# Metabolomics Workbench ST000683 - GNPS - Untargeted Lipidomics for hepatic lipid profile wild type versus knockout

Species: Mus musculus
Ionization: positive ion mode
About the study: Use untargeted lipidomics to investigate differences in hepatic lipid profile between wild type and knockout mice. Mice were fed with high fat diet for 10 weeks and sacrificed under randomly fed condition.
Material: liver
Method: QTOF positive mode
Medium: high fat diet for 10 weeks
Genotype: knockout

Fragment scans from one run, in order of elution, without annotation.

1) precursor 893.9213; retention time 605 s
WEAK: 597.4821, 595.4667, 579.5203, 577.5104, 551.5031, 313.2708, 311.2376 | MEDIUM: 877.7227, 623.5063, 578.5152, 573.4852 | STRONG: 621.4802, 575.5026, 549.4843

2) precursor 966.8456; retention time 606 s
WEAK: 949.7820, 605.5474, 603.5392, 575.5009 | MEDIUM: 577.5160, 88.1135 | STRONG: 966.8406

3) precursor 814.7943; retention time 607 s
WEAK: 812.1830, 586.5978, 530.5430, 336.3270, 236.2379, 184.0734 | MEDIUM: 558.5594, 264.2672 | STRONG: 814.7972

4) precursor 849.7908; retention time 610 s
WEAK: 579.5228 | MEDIUM: 832.7303, 604.5273, 603.5256, 549.4775, 548.4730 | STRONG: 578.5128, 577.5081, 576.4990, 575.4937, 574.4896, 552.4954, 551.4932, 550.4860

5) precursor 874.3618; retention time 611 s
MEDIUM: 856.7456, 579.5226, 578.5194, 573.4866 | STRONG: 857.7466, 603.5231, 602.5198, 601.5078, 600.5046, 599.5015, 577.5064, 576.5029, 575.4971, 574.4893

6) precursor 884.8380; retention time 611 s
WEAK: 597.4834, 287.2343 | MEDIUM: 625.5126, 611.5018, 599.4972, 589.5119, 587.5015, 586.5837, 585.4825, 264.2678 | STRONG: 867.7390, 866.8290, 575.5000, 563.5005

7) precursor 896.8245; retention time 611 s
WEAK: 337.2727, 287.2365, 285.2208, 269.2256 | MEDIUM: 625.5161, 599.5009, 597.4847, 551.5012, 549.4844, 313.2720 | STRONG: 879.7408, 623.5005, 577.5158, 575.5004

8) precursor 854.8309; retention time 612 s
WEAK: 837.7207, 612.5962, 599.5035, 577.5174, 575.5068, 572.5692, 570.5527, 525.4676, 264.2682, 262.2526, 261.2188, 250.2520 | MEDIUM: 598.5903 | STRONG: 854.8317

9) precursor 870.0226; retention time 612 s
MEDIUM: 853.7552, 625.5131, 577.5301, 551.4900, 523.4621, 313.2731 | STRONG: 853.7250, 603.5332, 599.5063, 597.4874, 575.5023, 573.4842, 571.4694, 549.4846

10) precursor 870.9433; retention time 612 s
WEAK: 625.5174, 598.4881, 287.2377 | MEDIUM: 603.5336, 571.4736, 551.5018, 313.2748 | STRONG: 853.7261, 599.5001, 597.4879, 577.5174, 575.5021, 573.4882, 549.4857

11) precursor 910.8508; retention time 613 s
WEAK: 587.5007 | MEDIUM: 651.5326, 623.5008, 613.5161, 601.5178, 577.5185 | STRONG: 893.7589, 892.8456, 637.5200, 625.5178, 611.5016, 589.5195, 575.5023, 563.5024

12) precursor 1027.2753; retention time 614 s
MEDIUM: 446.1216, 430.0923, 357.0647, 342.0232, 341.0145, 297.0793, 184.0739 | STRONG: 445.1162, 429.0873, 372.1003, 371.0998, 356.0702, 355.0717, 281.0517

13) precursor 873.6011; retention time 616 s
MEDIUM: 838.7334, 601.5175, 552.5056, 261.2206 | STRONG: 856.7423, 602.5193, 600.5042, 599.5010, 578.5193, 577.5164, 576.5033, 575.5003, 574.4888, 573.4856

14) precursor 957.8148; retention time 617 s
WEAK: 103.1311, 89.1170 | STRONG: 102.1280, 88.1133

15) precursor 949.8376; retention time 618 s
WEAK: 676.5368, 652.5347, 651.5320, 648.5062, 627.5323, 601.5153, 311.2366 | MEDIUM: 649.5179, 628.5363, 602.5201 | STRONG: 932.7735, 650.5213, 604.5359, 603.5327

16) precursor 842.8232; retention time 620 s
WEAK: 558.5641, 364.3563, 340.3572 | MEDIUM: 586.5894, 264.2688 | STRONG: 842.8301

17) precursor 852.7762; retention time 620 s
WEAK: 835.7600, 581.5297, 580.5273, 576.5081, 555.5145, 554.5137, 553.5037, 551.4934, 550.4886 | MEDIUM: 579.5157, 578.5144, 577.5106, 552.4973 | STRONG: 852.7813

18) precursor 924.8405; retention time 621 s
WEAK: 889.7643, 623.5063, 287.2361, 269.2264 | MEDIUM: 627.5336, 601.5173, 339.2891, 313.2572 | STRONG: 907.7748, 651.5338, 625.5179, 603.5339, 577.5185, 575.5027

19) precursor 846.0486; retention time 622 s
WEAK: 601.4944, 574.4803, 548.4753 | MEDIUM: 829.7537, 829.7169, 828.6898, 758.5759, 601.5139, 577.5140, 551.4993 | STRONG: 575.5006, 573.4846, 549.4871, 547.4766

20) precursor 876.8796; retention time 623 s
WEAK: 873.9932, 841.7531, 263.2370 | MEDIUM: 605.5385, 604.5361 | STRONG: 859.7630, 603.5225, 602.5195, 601.5169, 579.5221, 578.5186, 577.5077, 576.5039, 575.5010

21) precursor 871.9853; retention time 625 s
WEAK: 854.7344, 600.5103, 598.4880, 576.5016, 574.4924, 313.2731, 287.2383 | MEDIUM: 601.5195, 577.5149 | STRONG: 855.7425, 599.4987, 575.5014, 573.4877, 551.5005

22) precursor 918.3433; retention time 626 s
WEAK: 915.9283, 900.8010, 883.7728, 614.8943, 612.8843, 603.5321, 602.5147, 601.5122, 577.5155, 575.5038, 59.0634 | MEDIUM: 88.1136 | STRONG: 918.3500, 613.8885

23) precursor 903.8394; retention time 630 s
WEAK: 630.5441, 629.5418, 606.5396, 605.5375, 602.5193, 601.5134, 580.5219, 578.5182, 577.5164, 576.4991 | MEDIUM: 886.7877, 579.5232 | STRONG: 604.5352, 603.5297

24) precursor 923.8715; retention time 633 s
WEAK: 906.7601, 651.5480, 651.5218, 641.4245, 625.5128, 624.5092, 603.5486, 576.4941, 575.5067 | MEDIUM: 650.5106, 578.5196, 88.1124 | STRONG: 923.8682, 577.5150

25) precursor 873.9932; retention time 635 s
WEAK: 856.7453, 602.5239, 599.4998, 578.5211, 574.4929, 573.4869, 263.2350 | MEDIUM: 857.7570, 603.5320, 600.5081, 576.5051 | STRONG: 601.5178, 577.5176, 575.5017

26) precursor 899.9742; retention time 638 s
WEAK: 576.5051, 575.5032 | MEDIUM: 883.7729, 882.7608, 626.5205, 602.5201, 600.5064, 599.5024, 579.5313 | STRONG: 627.5327, 603.5326, 601.5177, 578.5183, 577.5167

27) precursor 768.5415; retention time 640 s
WEAK: 628.5533 | MEDIUM: 341.3045 | STRONG: 768.5526, 627.5305

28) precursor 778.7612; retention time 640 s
WEAK: 523.5085, 505.4939, 257.2448, 255.2294, 237.2209, 116.1429 | MEDIUM: 239.2359 | STRONG: 778.7589, 761.7343

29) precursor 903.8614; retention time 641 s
WEAK: 632.5667 | MEDIUM: 629.5477, 605.5479, 601.5154, 577.5164, 576.5041, 575.5004 | STRONG: 886.7912, 630.5506, 606.5488, 604.5334, 603.5301, 602.5197, 578.5192

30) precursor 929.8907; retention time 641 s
STRONG: 912.8060, 656.5667, 632.5666, 631.5660, 630.5505, 629.5478, 628.5361, 627.5330, 606.5509, 605.5482, 604.5356, 602.5205, 578.5203, 577.5165

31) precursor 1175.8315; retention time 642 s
WEAK: 1158.9918, 1158.9536, 1140.9684, 897.7726, 877.7339, 651.4950, 431.0909 | MEDIUM: 576.5046, 445.1293, 429.0876, 372.1033, 371.1018, 355.0706 | STRONG: 1175.8158

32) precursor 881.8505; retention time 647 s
WEAK: 879.0133, 864.8020, 553.5082, 552.5051 | MEDIUM: 605.5490, 577.5192 | STRONG: 608.5594, 607.5562, 606.5536, 582.5436, 581.5405, 580.5313, 579.5258, 578.5224

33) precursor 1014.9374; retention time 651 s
MEDIUM: 102.1286 | STRONG: 1014.9381

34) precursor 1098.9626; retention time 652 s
WEAK: 1081.9341, 1038.8109, 827.7318, 827.6962, 801.6886, 799.6757, 603.5291, 601.5089, 575.5008, 551.4970, 549.4860 | MEDIUM: 825.6957, 577.5179 | STRONG: 1098.9583

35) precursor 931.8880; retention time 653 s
MEDIUM: 629.5493, 606.5528, 576.5061 | STRONG: 914.8234, 658.5839, 634.5828, 633.5822, 632.5665, 631.5637, 630.5530, 604.5355, 603.5327, 602.5207, 601.5172

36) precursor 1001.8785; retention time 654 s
WEAK: 605.5405, 601.5097, 89.1161, 89.0722 | STRONG: 88.1131

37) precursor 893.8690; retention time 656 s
WEAK: 608.5698, 580.5357, 563.5038 | MEDIUM: 605.5510, 591.5347, 564.5040 | STRONG: 620.5682, 619.5657, 606.5528, 594.5530, 593.5490, 592.5364, 578.5213, 577.5167

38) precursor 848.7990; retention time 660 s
WEAK: 831.7354, 603.5338, 576.5089, 550.4866, 313.2731, 265.2541, 263.2367, 239.2352 | MEDIUM: 551.5013 | STRONG: 577.5173, 575.5018, 549.4864

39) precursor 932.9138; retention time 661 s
WEAK: 929.8856, 661.6124, 634.6017, 607.5632, 575.5008, 265.2513 | MEDIUM: 915.8328, 635.5966 | STRONG: 659.5919, 633.5764, 631.5614, 605.5448, 603.5297, 577.5140

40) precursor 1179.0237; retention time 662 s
WEAK: 1161.9971, 881.7529, 857.7497, 829.7175, 625.5170, 603.5253, 601.5197, 599.4988, 578.5227, 577.5183, 575.4988 | MEDIUM: 905.7537, 879.7362 | STRONG: 1179.0198

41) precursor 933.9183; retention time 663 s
MEDIUM: 635.5997, 631.5655, 606.5523, 577.5184, 576.5059 | STRONG: 660.5995, 659.5966, 636.6004, 634.5825, 633.5796, 632.5681, 604.5365, 603.5333, 578.5215

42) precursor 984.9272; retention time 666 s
MEDIUM: 683.5943, 661.6100, 659.5942, 655.5635, 633.5801, 631.5620, 627.5327, 599.4999 | STRONG: 967.8649, 687.6257, 685.6104, 657.5792, 629.5472, 601.5175

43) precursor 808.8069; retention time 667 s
WEAK: 553.5521, 537.5524, 536.5482, 535.5400, 534.5305, 525.5204, 507.5150, 285.2765, 267.2676, 257.2472, 255.2264, 184.0730 | MEDIUM: 808.8071 | STRONG: 791.7835

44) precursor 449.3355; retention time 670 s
WEAK: 366.2037, 356.0694, 324.2118, 102.1302, 88.1133 | STRONG: 449.3414, 59.0629

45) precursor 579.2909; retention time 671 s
MEDIUM: 579.2924 | STRONG: 301.1415

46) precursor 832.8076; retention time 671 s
WEAK: 649.5145, 589.5909, 573.4949, 563.5770, 561.4753, 535.4761, 503.4778, 184.0711 | MEDIUM: 773.5057, 561.5598, 533.5250 | STRONG: 832.8070, 559.5443, 535.5392

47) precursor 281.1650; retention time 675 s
WEAK: 206.0892, 205.0832, 123.0343, 122.0305, 121.0273, 93.0336, 65.0410 | MEDIUM: 281.1633, 207.0912 | STRONG: 151.0279, 150.0258, 149.0229

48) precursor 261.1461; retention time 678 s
WEAK: 197.9523, 159.9913, 149.0228, 141.0181 | MEDIUM: 242.9635, 201.0697, 201.0553, 200.0259, 159.0320, 124.0826 | STRONG: 140.0051, 99.9801, 98.9757, 95.0816

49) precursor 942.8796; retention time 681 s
WEAK: 657.5763, 655.5652, 645.6145, 643.6002, 629.5520, 627.5327, 621.6165, 603.5347, 315.2644 | MEDIUM: 669.6149, 641.5854 | STRONG: 942.8724, 925.8553, 593.5845

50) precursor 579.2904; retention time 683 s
MEDIUM: 579.2905 | STRONG: 301.1414

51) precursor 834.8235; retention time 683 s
WEAK: 817.7906, 575.5017, 563.5037, 561.4826, 549.4952, 537.4849, 535.4730, 533.5216 | MEDIUM: 563.5710, 505.4979, 184.0733 | STRONG: 834.8274, 561.5590, 535.5437

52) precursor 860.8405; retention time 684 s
WEAK: 601.5136, 589.5901, 589.5146, 587.5019, 563.5033, 561.4851, 559.5438, 531.5114, 503.4813 | MEDIUM: 587.5712, 575.4998, 563.5729 | STRONG: 860.8321, 561.5552

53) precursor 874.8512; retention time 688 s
WEAK: 871.9915, 839.7464, 602.5225, 600.5039, 578.5220, 576.5070, 313.2736, 265.2527, 263.2372 | MEDIUM: 857.7579, 603.5327 | STRONG: 601.5171, 577.5167, 575.5019

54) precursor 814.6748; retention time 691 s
WEAK: 797.6436, 771.4791, 756.5642, 673.5436 | MEDIUM: 771.5015, 673.5068, 629.5367, 185.0764 | STRONG: 184.0733

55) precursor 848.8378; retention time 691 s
WEAK: 846.0571, 831.7394, 603.5323, 576.5067, 574.4914, 550.4896, 549.5560, 313.2727, 263.2359, 239.2355 | MEDIUM: 551.5013 | STRONG: 577.5163, 575.5014, 549.4860

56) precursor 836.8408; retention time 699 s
WEAK: 819.7948, 777.5406, 551.5065, 507.5075, 493.5108, 493.4927, 184.0733 | MEDIUM: 577.5181, 537.4849, 479.4838 | STRONG: 836.8307, 563.5743, 563.5082, 535.5447

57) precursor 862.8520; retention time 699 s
WEAK: 845.7460, 780.5529 | MEDIUM: 603.5338, 591.6102, 591.5345, 575.5069, 565.5195, 505.4968 | STRONG: 589.5871, 589.5187, 577.5106, 563.5736, 563.5038, 561.5624

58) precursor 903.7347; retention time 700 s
WEAK: 886.7885, 647.6337, 629.5491, 605.5470, 601.5154, 578.5203, 577.5183, 576.5057, 575.5031 | MEDIUM: 630.5514, 606.5502, 602.5198 | STRONG: 604.5375, 603.5339

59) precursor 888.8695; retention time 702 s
WEAK: 615.5976, 587.5730, 577.5185, 531.5105, 503.4790 | MEDIUM: 871.7718, 615.5323, 591.6082, 589.5878, 575.4977 | STRONG: 603.5328, 601.5172, 591.5333, 589.5146

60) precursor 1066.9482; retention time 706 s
WEAK: 899.7850, 669.5563, 657.5620, 603.5110, 401.3203, 347.2734, 285.2573, 215.1795 | MEDIUM: 537.4440, 444.3743, 177.1635 | STRONG: 1066.9529, 1049.9255, 793.6839

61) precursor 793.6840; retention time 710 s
WEAK: 735.5643, 651.5319, 603.5080, 522.4544, 444.3720, 413.3221, 401.3129, 399.3019, 347.2689, 177.1629, 137.1320 | MEDIUM: 652.5343, 537.4433 | STRONG: 793.6779

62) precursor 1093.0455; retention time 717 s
WEAK: 1057.8855, 1027.8354, 820.7806, 795.7006, 793.6899, 771.7225, 579.5319, 565.5508, 551.5008, 257.2457 | MEDIUM: 1076.0063, 791.7451 | STRONG: 819.7748

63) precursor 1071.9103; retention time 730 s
WEAK: 1054.9814, 800.7547, 799.7527, 797.7370, 773.7357, 771.7210, 604.5376, 603.5322 | MEDIUM: 798.7377, 774.7327, 772.7206, 576.5022, 575.4977 | STRONG: 1071.9086
